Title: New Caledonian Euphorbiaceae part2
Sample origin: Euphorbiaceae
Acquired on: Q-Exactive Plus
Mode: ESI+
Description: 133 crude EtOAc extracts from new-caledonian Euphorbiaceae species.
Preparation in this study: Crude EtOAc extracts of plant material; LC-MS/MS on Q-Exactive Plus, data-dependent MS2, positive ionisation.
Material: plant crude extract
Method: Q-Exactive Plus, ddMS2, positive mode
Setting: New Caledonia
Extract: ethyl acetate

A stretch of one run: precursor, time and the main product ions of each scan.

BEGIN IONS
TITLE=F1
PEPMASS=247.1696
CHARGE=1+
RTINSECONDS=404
247.1689 63
202.1672 83
201.1640 999
177.0909 50
173.1326 48
161.1327 41
159.1169 72
147.1171 41
145.1014 101
133.1014 163
131.0859 54
119.0858 76
107.0860 54
95.0860 43
END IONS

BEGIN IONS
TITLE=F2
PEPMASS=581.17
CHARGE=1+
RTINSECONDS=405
581.1685 697
567.1483 115
566.1456 756
565.1463 214
524.0952 95
523.0900 409
510.0825 100
356.0708 53
355.0688 956
352.0451 164
341.0528 53
338.0641 71
338.0261 53
337.0581 999
323.0426 46
319.0458 89
318.1399 45
317.1364 44
304.0245 52
63.9788 65
END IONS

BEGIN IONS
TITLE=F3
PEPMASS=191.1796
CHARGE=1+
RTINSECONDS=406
191.1796 999
149.1326 376
147.1168 39
136.1205 37
135.1170 840
133.1014 34
123.1171 71
121.1015 624
109.1016 514
107.0860 351
97.1017 87
95.0860 636
93.0704 191
83.0861 136
81.0704 103
79.0548 45
69.0706 238
67.0549 41
57.0706 43
55.0550 64
END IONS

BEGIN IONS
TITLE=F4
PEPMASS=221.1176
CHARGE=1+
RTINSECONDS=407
221.1174 999
204.1102 45
203.1069 495
193.1226 39
191.1071 57
188.0834 176
179.0704 279
178.0626 199
177.0911 110
175.1116 50
175.0756 272
174.0677 325
165.0548 355
163.0755 339
162.0677 50
161.0600 95
151.0756 235
148.0519 74
143.0857 55
138.0633 42
137.0599 864
133.0649 41
69.0705 43
59.0499 69
END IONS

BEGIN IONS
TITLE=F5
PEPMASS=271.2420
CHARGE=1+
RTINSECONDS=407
271.2420 999
229.1952 205
228.1863 68
215.1795 487
203.1796 91
201.1638 448
190.1705 67
189.1638 204
187.1483 408
177.1639 72
175.1484 273
173.1326 391
163.1484 220
161.1325 299
159.1170 551
149.1327 197
147.1169 242
145.1014 406
135.1169 177
133.1013 266
131.0859 133
123.1172 199
121.1016 287
119.0858 337
109.1016 406
107.0860 336
105.0701 134
95.0861 429
93.0704 132
83.0862 100
81.0705 260
69.0706 180
67.0549 87
63.9864 110
57.0707 108
55.0549 87
END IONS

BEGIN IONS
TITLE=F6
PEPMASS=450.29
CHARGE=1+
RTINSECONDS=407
178.0580 169
177.0547 999
146.0318 56
145.0285 428
END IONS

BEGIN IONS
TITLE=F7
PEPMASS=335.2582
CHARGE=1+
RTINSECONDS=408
333.1514 56
289.2520 67
271.2419 59
173.1326 49
163.1485 49
159.1167 78
151.1481 51
149.1326 93
147.1163 77
145.1011 98
137.1327 145
135.1167 137
133.1014 107
131.0858 91
127.0388 198
123.1169 356
123.0806 62
121.1013 201
119.0857 78
109.1014 707
107.0859 222
105.0701 88
97.1015 113
95.0859 965
93.0702 205
91.0547 51
83.0860 179
81.0704 999
79.0547 112
71.0860 79
69.0705 225
67.0548 561
64.0432 163
57.0706 91
57.0342 168
55.0549 130
END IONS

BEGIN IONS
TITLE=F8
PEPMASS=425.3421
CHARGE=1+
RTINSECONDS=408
425.3413 999
407.3304 534
245.1894 219
217.1584 932
205.1584 400
203.1787 168
203.1431 258
201.1630 182
191.1794 309
189.1635 193
187.1479 231
185.1326 121
175.1481 233
173.1323 146
163.1479 269
161.1323 216
159.1170 190
149.1325 186
147.1167 158
145.1012 135
135.1168 440
133.1012 237
125.0962 135
123.1168 165
121.1012 510
119.0857 196
109.1013 496
107.0857 264
97.1016 212
95.0858 692
93.0702 148
89.0601 241
83.0860 198
81.0704 258
69.0704 248
57.0705 156
END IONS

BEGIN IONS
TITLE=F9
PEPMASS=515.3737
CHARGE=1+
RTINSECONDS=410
470.3675 215
469.3691 854
399.2917 143
373.2734 199
219.1751 100
215.1804 178
213.1655 102
205.1587 485
203.1799 609
203.1431 233
201.1640 928
191.1797 278
189.1640 999
187.1490 408
177.1641 372
175.1482 382
173.1334 95
163.1478 104
161.1325 257
159.1170 247
149.1327 309
147.1169 415
145.1013 112
137.1327 97
135.1172 456
133.1015 440
123.1173 274
121.1013 278
119.0859 521
109.1016 335
107.0860 390
95.0860 564
81.0704 402
69.0706 98
63.9760 432
63.9723 380
END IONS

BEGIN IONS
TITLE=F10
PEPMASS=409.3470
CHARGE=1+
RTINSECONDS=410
409.3487 59
231.1752 46
219.1747 53
205.1937 46
205.1589 708
204.1829 61
203.1797 999
201.1641 123
191.1795 150
189.1639 294
187.1483 269
178.1674 59
177.1639 958
175.1484 436
173.1327 76
163.1483 416
161.1326 195
159.1171 120
149.1327 691
147.1170 277
145.1014 141
135.1171 281
133.1015 340
123.1171 135
121.1015 583
119.0858 224
109.1016 408
107.0860 546
105.0703 186
97.1017 77
95.0861 712
93.0704 207
83.0862 90
81.0705 264
69.0705 123
67.0550 69
END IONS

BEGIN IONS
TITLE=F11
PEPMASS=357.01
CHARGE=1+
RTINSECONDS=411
357.0109 999
342.9909 24
341.9875 394
340.9938 57
END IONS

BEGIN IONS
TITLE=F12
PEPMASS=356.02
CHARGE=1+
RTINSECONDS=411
356.0170 895
341.9873 497
340.9937 341
339.9902 999
END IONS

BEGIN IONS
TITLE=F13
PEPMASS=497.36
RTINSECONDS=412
497.3579 561
450.9492 611
446.9179 763
432.9373 130
255.2110 346
253.0494 135
241.1959 252
229.1956 999
215.1802 278
213.1646 115
203.1803 461
201.1648 490
191.1804 120
189.1647 431
187.1484 664
185.1331 130
177.1642 250
175.1487 315
173.1333 507
161.1327 468
159.1172 295
149.1330 299
147.1176 461
145.1014 286
135.1168 560
133.1014 493
123.1176 300
121.1017 631
119.0860 786
109.1018 569
107.0863 526
105.0705 237
95.0862 769
93.0707 279
89.0605 135
81.0705 443
END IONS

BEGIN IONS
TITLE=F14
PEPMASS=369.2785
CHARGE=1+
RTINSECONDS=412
369.2793 612
351.2684 874
333.2573 594
323.2730 939
309.2192 267
249.1640 214
237.1640 174
235.1476 172
227.1427 211
209.1325 392
201.1640 186
199.1481 257
197.1331 192
187.1478 319
185.1323 334
173.1326 186
161.1327 209
159.1165 237
149.1328 195
147.1167 253
145.1012 260
137.1325 396
135.1168 457
133.1015 304
123.1169 999
121.1014 296
119.0857 245
109.1017 346
107.0859 339
97.1015 297
95.0860 661
93.0701 225
83.0860 211
81.0704 699
69.0705 360
57.0706 209
END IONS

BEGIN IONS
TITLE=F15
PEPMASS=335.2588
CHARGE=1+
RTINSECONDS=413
189.0059 58
174.9906 44
151.1486 42
149.1330 67
147.1171 53
137.1329 133
135.1171 121
133.1014 53
123.1172 245
121.1016 150
111.0810 42
109.1018 453
107.0862 143
105.0704 40
97.1018 53
97.0652 49
95.0862 997
93.0705 152
85.0654 45
83.0862 97
81.0706 999
79.0548 98
69.0707 122
67.0550 628
57.0343 236
55.0551 74
END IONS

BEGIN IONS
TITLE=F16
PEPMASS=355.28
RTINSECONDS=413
340.9933 107
339.9899 999
95.0862 40
63.9656 95
END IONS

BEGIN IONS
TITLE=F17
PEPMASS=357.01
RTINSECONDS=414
357.0110 999
342.9915 21
341.9875 391
340.9936 52
268.9949 16
63.9587 35
END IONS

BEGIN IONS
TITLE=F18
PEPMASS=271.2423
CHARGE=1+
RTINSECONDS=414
271.2422 999
229.1953 155
215.1797 489
203.1795 84
201.1640 484
189.1640 156
187.1484 405
177.1640 141
175.1484 292
173.1327 330
163.1482 215
161.1326 382
159.1170 781
149.1326 209
147.1170 258
145.1014 492
137.1326 56
135.1171 219
133.1014 289
131.0859 118
123.1172 214
121.1015 291
119.0859 450
117.0702 54
109.1016 399
107.0860 302
105.0702 160
95.0860 477
93.0704 118
83.0862 109
81.0705 272
71.0863 54
69.0705 170
67.0550 86
57.0707 88
55.0550 69
END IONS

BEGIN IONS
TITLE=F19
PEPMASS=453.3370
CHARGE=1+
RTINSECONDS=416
453.3368 140
221.1539 63
217.1948 100
217.1594 152
215.1789 60
203.1798 203
203.1430 103
201.1639 162
199.1485 59
191.1796 312
190.1673 91
189.1640 999
187.1482 112
177.1640 124
176.1515 61
175.1484 714
173.1327 77
163.1484 97
161.1327 190
159.1172 101
149.1328 135
147.1170 187
145.1012 58
135.1170 337
133.1013 179
123.1172 95
121.1015 294
119.0859 605
109.1017 184
107.0860 252
105.0701 109
95.0860 336
93.0704 182
83.0860 62
81.0705 130
69.0705 91
END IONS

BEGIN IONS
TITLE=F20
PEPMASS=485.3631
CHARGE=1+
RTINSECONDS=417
485.3650 233
426.3455 176
425.3426 999
407.3320 89
271.2066 64
253.1966 41
235.1699 155
227.1802 40
217.1593 122
199.1491 61
191.1796 52
189.1643 440
187.1485 46
185.1329 52
177.1643 84
175.1487 189
173.1329 55
161.1332 48
149.1329 63
147.1173 47
135.1173 136
133.1017 120
123.1175 46
121.1015 102
119.0859 97
109.1016 107
107.0863 87
95.0862 132
81.0706 62
END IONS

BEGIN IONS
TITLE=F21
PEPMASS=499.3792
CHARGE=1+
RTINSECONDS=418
499.3800 160
439.3590 98
285.2223 85
235.1693 179
231.1746 85
217.1589 172
203.1798 821
199.1484 137
191.1798 164
189.1641 644
189.1280 298
187.1483 100
177.1638 94
175.1485 777
175.1124 180
173.1329 226
171.1173 97
161.1328 164
161.0965 181
159.1171 111
149.1328 249
147.1171 300
135.1172 582
133.1016 358
123.1174 110
121.1015 329
119.0860 407
109.1017 498
107.0861 390
105.0705 186
97.0656 117
95.0861 999
93.0705 177
81.0706 184
69.0707 79
64.0087 95
END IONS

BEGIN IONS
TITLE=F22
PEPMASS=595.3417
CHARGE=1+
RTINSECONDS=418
531.2998 237
529.2833 67
513.2933 78
511.2733 160
496.2482 43
491.2568 133
483.2761 43
468.2876 140
467.2838 999
466.2697 88
465.2679 570
463.2526 108
452.2561 48
451.2514 235
450.2426 179
449.2359 285
448.2267 49
447.2181 71
436.2272 51
433.2039 60
432.1971 55
316.1648 55
294.0766 424
290.0920 52
281.1053 98
280.0969 201
279.0898 41
277.1103 44
263.0934 48
262.0866 249
261.0791 117
245.0471 45
64.0857 42
64.0819 95
END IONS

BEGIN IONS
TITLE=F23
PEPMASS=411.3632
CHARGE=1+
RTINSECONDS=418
411.3654 150
231.2111 118
217.1953 64
203.1798 436
201.1641 80
191.1799 215
189.1642 477
187.1485 179
179.1435 73
177.1641 390
175.1485 284
173.1327 84
163.1485 999
161.1327 270
159.1173 86
149.1328 613
147.1171 225
145.1015 68
137.1329 101
135.1172 392
133.1015 223
123.1173 238
121.1016 577
119.0860 259
109.1017 491
107.0861 555
105.0705 165
97.1017 88
95.0862 900
93.0705 246
83.0862 118
81.0706 410
69.0706 185
67.0550 88
64.0380 92
57.0707 65
END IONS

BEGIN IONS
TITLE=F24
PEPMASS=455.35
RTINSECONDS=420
438.3476 59
437.3431 299
419.3324 141
283.2072 76
257.1908 85
247.1703 372
233.1547 385
231.1754 164
230.1630 122
229.1598 999
215.1444 221
207.1754 570
205.1600 71
203.1805 68
201.1648 62
190.1679 80
189.1647 854
187.1488 106
175.1492 81
175.1127 107
163.1488 82
161.1333 67
149.1332 102
147.1177 117
145.1021 67
135.1175 192
133.1018 178
125.0605 66
123.1177 128
121.1021 158
119.0864 239
109.1019 180
107.0864 141
95.0864 180
93.0707 64
81.0707 93
END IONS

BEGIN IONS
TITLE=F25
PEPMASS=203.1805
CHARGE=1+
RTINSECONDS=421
203.1802 999
175.1490 108
174.1397 38
161.1330 295
160.1224 46
159.1171 30
148.1206 34
147.1174 634
145.1018 38
135.1178 51
134.1049 54
133.1017 709
123.1173 52
121.1018 166
119.0862 472
109.1019 288
107.0862 248
105.0705 270
97.1020 33
95.0863 477
93.0706 68
91.0550 62
84.9604 32
83.0863 60
81.0707 164
69.0707 108
67.0552 51
64.0478 66
64.0440 34
57.0707 34
55.0551 62
END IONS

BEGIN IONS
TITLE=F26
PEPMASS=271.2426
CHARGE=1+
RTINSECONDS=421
271.2423 999
243.2118 83
229.1954 75
215.1797 402
201.1641 377
189.1641 160
187.1484 214
177.1641 310
175.1485 438
173.1326 155
163.1485 334
161.1328 401
159.1172 164
149.1328 384
147.1171 299
145.1014 194
137.1328 169
135.1171 317
133.1015 337
131.0858 144
125.1329 328
123.1172 345
121.1016 418
119.0860 497
111.1173 233
109.1017 601
107.0860 546
105.0704 703
97.1019 89
95.0861 628
93.0705 241
83.0862 168
81.0706 558
69.0706 408
67.0550 170
57.0707 118
END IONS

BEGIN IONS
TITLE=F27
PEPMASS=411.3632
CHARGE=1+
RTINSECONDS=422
411.3669 76
231.2104 101
217.1957 64
215.1801 79
203.1797 270
201.1634 118
191.1796 179
189.1639 420
187.1483 207
179.1434 82
177.1639 293
175.1483 284
173.1330 100
163.1482 846
161.1324 263
159.1167 98
149.1326 469
147.1169 199
145.1012 86
137.1327 97
135.1170 460
133.1013 250
123.1171 247
121.1015 619
119.0859 302
109.1016 511
107.0860 648
105.0703 123
97.1016 67
95.0860 999
93.0704 209
83.0860 121
81.0705 414
69.0706 157
67.0550 93
55.0550 66
END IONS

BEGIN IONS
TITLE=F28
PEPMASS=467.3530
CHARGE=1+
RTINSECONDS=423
408.3340 164
407.3315 938
269.2262 147
255.2111 194
241.1946 139
229.1953 210
227.1796 133
215.1792 410
213.1640 251
205.1589 179
203.1801 169
201.1640 999
189.1640 481
187.1484 875
177.1642 112
177.0916 116
175.1480 280
173.1333 166
163.1483 261
163.1118 178
161.1325 348
159.1172 187
149.1326 136
147.1169 302
145.1016 232
135.1169 146
133.1015 251
123.1172 113
121.1017 323
119.0859 319
109.1018 250
107.0859 232
95.0862 298
93.0704 107
81.0705 167
69.0706 127
END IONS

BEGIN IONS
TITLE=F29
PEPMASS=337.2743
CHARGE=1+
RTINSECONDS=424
319.2646 101
245.2263 111
175.1480 76
161.1326 92
149.1325 84
147.1168 106
141.0549 102
137.1326 123
135.1168 123
133.1015 100
129.0548 100
125.0964 114
123.1171 277
123.0809 73
121.1014 162
119.0855 104
117.0550 116
111.1172 209
111.0808 80
109.1016 633
109.0649 85
107.0860 159
105.0702 80
97.1017 514
97.0654 79
95.0860 782
93.0704 148
85.0654 121
83.0861 657
81.0704 640
71.0861 124
69.0705 858
67.0548 302
57.0706 210
57.0342 999
55.0550 315
END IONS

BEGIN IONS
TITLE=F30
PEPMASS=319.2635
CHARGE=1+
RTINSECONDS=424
319.2639 300
301.2528 129
245.2263 306
243.2109 240
179.1794 117
175.1483 155
167.1069 126
161.1324 217
159.1171 139
149.1327 139
147.1169 251
145.1013 169
137.1328 126
135.1170 176
133.1013 276
131.0855 177
123.1171 350
121.1014 273
119.0858 263
109.1015 738
109.0651 144
107.0859 254
105.0703 220
97.1016 170
95.0860 999
93.0703 246
91.0547 159
85.0654 364
83.0861 228
81.0704 858
79.0549 119
69.0705 224
67.0549 472
57.0706 183
57.0342 864
55.0550 126
END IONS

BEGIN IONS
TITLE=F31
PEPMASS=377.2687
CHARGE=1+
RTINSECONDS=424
261.2215 300
243.2101 102
187.1487 118
173.1327 164
163.1487 105
161.1327 188
159.1169 167
149.1327 357
147.1169 200
145.1016 224
135.1171 552
133.1015 350
131.0858 275
123.1172 134
121.1015 628
119.0858 275
117.0704 98
117.0548 80
109.1016 377
107.0860 575
105.0704 278
97.1017 79
95.0861 748
93.0704 999
91.0548 261
89.0603 278
83.0861 200
81.0705 899
79.0549 584
71.0863 88
69.0706 263
67.0550 714
63.9790 195
57.0707 166
57.0342 100
55.0550 195
END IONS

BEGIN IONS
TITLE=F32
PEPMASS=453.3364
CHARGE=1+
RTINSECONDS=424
407.3322 229
295.2429 264
219.1748 182
217.1593 207
215.1794 251
213.1642 189
205.1590 172
203.1800 224
203.1438 202
201.1641 732
199.1488 320
189.1638 579
187.1484 580
185.1329 239
177.1639 281
175.1484 685
173.1326 326
163.1483 255
161.1329 445
159.1169 513
149.1322 325
147.1173 527
145.1015 448
135.1171 674
133.1014 807
123.1173 341
121.1016 806
119.0861 672
117.0552 288
109.1017 705
107.0860 808
105.0702 340
95.0861 999
93.0704 354
81.0705 850
69.0707 276
END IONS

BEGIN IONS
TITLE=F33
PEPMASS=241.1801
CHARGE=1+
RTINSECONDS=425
223.1688 115
205.1582 47
185.1172 55
171.1014 66
167.1427 119
167.1062 55
153.0911 63
149.1323 83
147.1167 56
145.1010 51
139.1111 47
139.0755 54
135.1165 54
129.0546 54
125.0960 89
123.1169 87
121.1011 125
117.0548 113
111.0805 73
109.1013 89
109.0651 68
107.0857 135
99.0443 48
97.1014 56
97.0649 61
95.0858 155
93.0702 110
85.0651 151
83.0859 433
81.0703 178
71.0861 46
69.0704 999
67.0548 167
57.0705 140
57.0341 887
55.0549 141
END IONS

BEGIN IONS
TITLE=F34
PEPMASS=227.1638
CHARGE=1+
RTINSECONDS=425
227.1599 45
209.1533 116
191.1424 41
181.1585 45
171.1016 41
163.1478 54
153.1272 98
153.0908 46
135.1165 70
125.0960 64
123.1164 58
123.0806 40
121.1010 56
117.0546 75
111.1168 83
109.1013 145
109.0650 47
107.0856 132
99.0442 45
97.0651 61
95.0858 128
93.0701 81
85.0652 123
83.0858 42
81.0703 92
69.0704 999
67.0548 139
57.0705 66
57.0341 626
55.0549 110
END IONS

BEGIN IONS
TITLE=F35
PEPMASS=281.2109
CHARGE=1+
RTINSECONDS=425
263.2000 193
245.1902 96
217.1952 88
189.1635 109
187.1483 96
165.1640 103
163.1479 121
147.1165 164
135.1171 153
133.1011 110
125.0968 128
123.1171 393
121.1014 256
117.0546 107
111.1170 119
111.0808 90
110.1050 84
109.1015 825
107.0859 193
97.1016 377
97.0652 101
96.0893 120
95.0860 999
93.0703 186
85.0653 128
83.0861 478
82.0737 101
81.0705 833
79.0548 85
71.0862 150
69.0706 621
68.0583 96
67.0549 556
57.0706 191
57.0342 719
55.0550 271
END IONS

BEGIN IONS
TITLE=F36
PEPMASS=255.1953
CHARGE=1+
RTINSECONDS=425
237.1846 93
233.0121 61
232.0239 86
231.0154 104
219.1738 56
185.1172 54
181.1586 118
167.1067 70
163.1479 57
153.0909 67
139.1120 58
135.1171 89
129.0549 73
125.0960 117
123.1173 67
123.0809 64
121.1015 142
117.0548 161
111.0810 91
109.1014 130
109.0651 69
107.0861 174
97.1017 363
97.0653 114
95.0860 280
93.0701 97
85.0654 170
83.0861 803
81.0704 260
71.0861 117
69.0705 433
67.0550 163
64.0100 132
57.0706 231
57.0342 999
55.0550 420
END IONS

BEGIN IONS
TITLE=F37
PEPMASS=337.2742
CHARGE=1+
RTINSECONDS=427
319.2623 115
171.1025 111
167.1060 56
163.1478 57
161.1324 133
147.1168 122
141.0542 68
139.1114 61
137.1323 119
137.0960 55
135.1167 128
133.1013 181
129.0548 51
123.1170 363
123.0806 51
121.1010 225
119.0858 64
117.0545 121
111.1171 191
111.0805 71
109.1013 573
109.0648 65
107.0858 247
105.0702 69
97.1015 474
97.0651 67
95.0858 884
93.0701 133
85.0652 134
83.0860 691
81.0703 741
69.0704 933
67.0548 391
57.0706 231
57.0341 999
55.0549 474
END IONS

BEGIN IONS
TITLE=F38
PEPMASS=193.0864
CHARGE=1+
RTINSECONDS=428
193.0863 999
178.0627 71
176.0793 15
175.0757 216
165.0914 110
160.0523 45
150.0678 33
147.0807 51
145.0650 10
137.0965 30
137.0600 74
136.1207 11
135.0808 19
133.1013 12
122.1050 14
119.0860 9
117.0701 9
115.0547 17
109.1017 14
107.0859 16
105.0705 13
95.0862 12
93.0706 11
91.0548 13
79.0548 11
67.0547 9
63.8938 25
END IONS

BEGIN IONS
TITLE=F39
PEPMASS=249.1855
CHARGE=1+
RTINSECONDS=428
249.1848 112
231.1742 52
203.1792 60
193.1224 61
190.1673 66
189.1638 999
179.1066 55
165.0911 51
153.0910 68
149.1322 42
147.1168 156
135.1169 195
133.1013 182
121.1014 164
119.0857 309
109.1015 108
107.0859 139
105.0703 64
97.1015 46
95.0859 189
93.0703 86
83.0860 52
81.0703 53
69.0705 55
63.9780 58
END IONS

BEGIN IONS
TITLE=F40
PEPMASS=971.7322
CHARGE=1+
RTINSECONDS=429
498.3636 82
497.3607 666
291.1932 198
290.1813 64
289.1776 999
231.1721 160
230.1640 50
229.1565 117
END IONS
